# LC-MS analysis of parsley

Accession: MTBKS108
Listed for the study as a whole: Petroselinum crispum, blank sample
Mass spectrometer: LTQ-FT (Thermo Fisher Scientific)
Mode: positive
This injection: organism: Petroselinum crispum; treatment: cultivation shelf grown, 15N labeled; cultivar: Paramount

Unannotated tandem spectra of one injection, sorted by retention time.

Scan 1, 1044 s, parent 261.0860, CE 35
130.932/100

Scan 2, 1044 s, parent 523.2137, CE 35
165.093/17 183.055/100 315.287/5
393.122/26 505.086/5

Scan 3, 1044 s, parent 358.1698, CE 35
115.025/7 178.870/5 208.940/10
226.063/4 258.303/10 258.952/32
295.040/100 312.266/6 339.161/11
340.244/44 340.855/64

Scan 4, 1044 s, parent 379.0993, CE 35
181.038/11 247.105/11 266.866/4
273.130/21 289.054/28 314.980/10
316.198/16 317.109/41 318.021/5
332.266/6 333.134/14 335.184/5
343.098/10 360.101/27 361.102/100

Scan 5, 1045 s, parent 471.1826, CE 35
145.116/6 175.926/5 225.152/7
244.953/30 258.749/33 262.878/38
290.121/5 293.065/14 295.030/13
306.991/13 308.887/4 323.277/11
337.022/15 338.766/100 341.228/43
359.116/7 367.123/17 381.072/6
399.227/6 405.494/12 407.491/6
410.201/9 410.822/5 424.667/20
425.316/50 426.955/26 453.172/46
453.927/25 457.413/40

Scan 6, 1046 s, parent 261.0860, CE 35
130.924/100

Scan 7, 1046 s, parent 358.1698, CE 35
114.966/11 162.818/8 208.877/14
226.097/8 258.097/10 258.874/33
276.850/4 294.195/13 295.011/100
312.303/8

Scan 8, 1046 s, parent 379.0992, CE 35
181.085/8 247.134/15 249.034/5
272.169/8 273.104/20 288.818/20
306.833/15 315.130/14 316.019/13
317.044/31 333.207/8 342.109/4
343.038/11 348.770/4 359.110/5
360.107/53 361.154/100

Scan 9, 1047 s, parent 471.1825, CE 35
163.213/5 203.088/5 209.090/6
229.064/8 231.195/4 240.738/7
243.216/5 245.178/6 262.830/44
276.245/8 289.902/10 291.102/6
293.037/8 294.979/49 310.688/8
315.106/7 338.928/100 340.165/9
341.075/64 347.180/9 349.225/12
351.213/11 368.298/4 381.191/6
395.162/12 421.388/4 424.382/20
425.121/57 426.512/8 435.227/30
443.196/6 452.198/16 453.115/41
454.068/5

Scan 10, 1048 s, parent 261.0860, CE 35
130.962/100

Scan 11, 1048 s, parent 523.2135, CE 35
165.023/17 182.990/100 315.085/5
393.214/10

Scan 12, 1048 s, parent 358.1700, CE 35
115.063/8 150.151/4 240.931/5
257.902/9 258.859/43 295.020/100
312.111/7 314.177/4 339.411/13

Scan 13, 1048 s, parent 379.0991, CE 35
181.042/7 204.913/5 247.102/21
249.044/8 273.180/25 289.176/14
307.130/8 314.966/8 317.034/20
319.184/5 321.114/4 323.117/9
333.133/6 342.174/4 343.178/6
360.057/71 361.151/100

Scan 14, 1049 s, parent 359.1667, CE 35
114.966/8 208.839/11 258.112/6
258.820/31 294.916/100 295.975/11
313.152/10

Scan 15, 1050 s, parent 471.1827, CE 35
169.193/5 202.975/7 245.310/19
246.047/12 251.305/5 258.950/43
262.740/59 269.276/13 271.997/7
279.220/19 288.877/12 295.158/78
299.062/17 301.348/14 315.161/5
328.201/5 334.923/12 338.896/82
341.041/100 346.775/9 352.276/12
354.880/13 361.281/25 364.351/6
367.209/5 377.120/7 379.255/6
387.347/20 395.267/13 407.209/14
408.677/22 425.129/100 427.293/5
429.260/6 443.149/12 453.247/65

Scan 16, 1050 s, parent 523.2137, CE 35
165.037/13 183.066/100 393.157/6
505.121/4

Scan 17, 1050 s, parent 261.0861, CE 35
130.942/100

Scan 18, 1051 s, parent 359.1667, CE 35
258.904/5 276.817/5 280.283/10
289.116/8 301.081/8 306.922/8
315.051/100 324.253/9 324.928/61
325.987/7 342.137/13 342.950/56
344.070/7

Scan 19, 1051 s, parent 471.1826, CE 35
148.982/16 182.959/4 193.003/18
229.114/6 235.275/5 241.108/9
259.050/14 262.855/45 277.092/10
295.070/14 306.076/8 319.190/4
320.950/9 323.195/51 335.398/6
338.898/55 340.989/100 343.199/6
366.314/11 367.292/5 399.233/8
425.355/50 427.140/10 430.270/5
435.380/9 448.518/9 453.025/25

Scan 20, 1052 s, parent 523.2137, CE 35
164.983/16 183.104/100 315.248/4
393.040/9

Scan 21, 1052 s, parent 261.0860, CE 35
130.974/100

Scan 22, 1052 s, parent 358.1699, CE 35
115.011/5 208.814/14 258.215/8
258.916/21 294.849/100

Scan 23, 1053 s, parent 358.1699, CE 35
114.926/9 208.976/14 258.169/16
258.891/45 259.838/6 295.030/100
296.092/16 297.187/4 313.034/14
339.946/15 340.741/80 341.869/4

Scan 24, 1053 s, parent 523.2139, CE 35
165.058/15 183.109/100 315.128/4
393.145/5

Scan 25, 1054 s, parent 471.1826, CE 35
145.083/4 245.141/8 249.054/5
258.826/23 262.749/100 288.835/5
292.867/5 294.977/61 307.073/8
312.973/7 315.063/14 320.842/34
323.068/20 337.222/4 338.892/97
341.083/59 344.333/7 367.004/21
368.675/6 369.360/13 394.321/16
406.990/5 425.066/49 426.936/15
429.516/8 435.461/22 442.391/5
453.257/12 462.175/7

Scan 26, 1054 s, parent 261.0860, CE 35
131.003/100

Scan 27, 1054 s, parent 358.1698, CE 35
115.027/10 133.043/5 208.789/7
258.736/47 295.083/100 339.368/10

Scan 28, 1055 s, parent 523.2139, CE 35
164.975/16 183.021/100 184.073/9
395.167/47 506.772/4

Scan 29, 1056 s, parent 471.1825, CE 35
146.998/9 171.183/5 177.181/8
183.236/10 208.957/9 244.940/19
258.094/14 259.010/17 262.861/86
291.218/11 292.806/24 294.154/20
295.045/42 297.149/7 313.254/17
314.949/4 323.096/13 338.749/100
341.092/62 359.138/15 364.238/4
369.373/6 373.267/14 377.316/7
387.061/4 404.798/11 423.891/7
425.129/42 426.140/5 442.501/6
446.188/14 448.485/9 452.023/8
453.179/49

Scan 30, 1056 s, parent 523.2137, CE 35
164.976/14 183.010/100 184.124/9
395.090/48

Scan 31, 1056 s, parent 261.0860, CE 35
130.961/100

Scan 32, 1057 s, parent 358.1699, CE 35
114.990/12 163.049/4 208.847/14
259.191/17 277.040/5 295.092/100
314.178/4 341.069/31

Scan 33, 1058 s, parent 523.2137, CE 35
165.043/15 183.007/100

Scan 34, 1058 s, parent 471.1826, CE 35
147.020/6 173.915/5 264.091/10
269.310/10 288.854/15 293.061/5
294.920/38 298.952/5 308.794/5
315.158/6 319.210/5 338.773/100
339.772/8 340.972/44 367.187/7
379.012/6 380.084/6 406.922/6
415.350/4 425.211/42 427.290/16
435.440/5 439.497/10 453.387/31
456.795/10

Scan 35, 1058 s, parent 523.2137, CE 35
164.939/16 182.996/100 184.076/9
395.139/38

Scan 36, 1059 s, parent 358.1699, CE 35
114.998/12 208.830/10 257.928/7
258.752/31 294.332/21 295.047/100
340.755/81

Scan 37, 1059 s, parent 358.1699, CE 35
114.980/8 208.907/11 258.190/11
258.876/28 294.890/100 296.004/8
313.043/6 340.103/5 340.750/60
341.814/8

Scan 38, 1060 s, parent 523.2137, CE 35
164.987/16 183.002/100 315.155/4

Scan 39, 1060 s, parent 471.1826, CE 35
209.005/11 259.131/7 263.013/46
272.921/9 295.071/15 309.153/11
323.192/16 331.330/9 336.928/6
339.127/100 340.838/59 344.705/16
356.863/20 396.117/6 406.049/8
411.353/8 425.042/39 427.298/19
434.216/7 435.213/7 438.321/7
441.466/14 453.123/52

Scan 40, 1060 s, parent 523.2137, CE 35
165.041/16 183.021/100 184.185/9
395.165/32
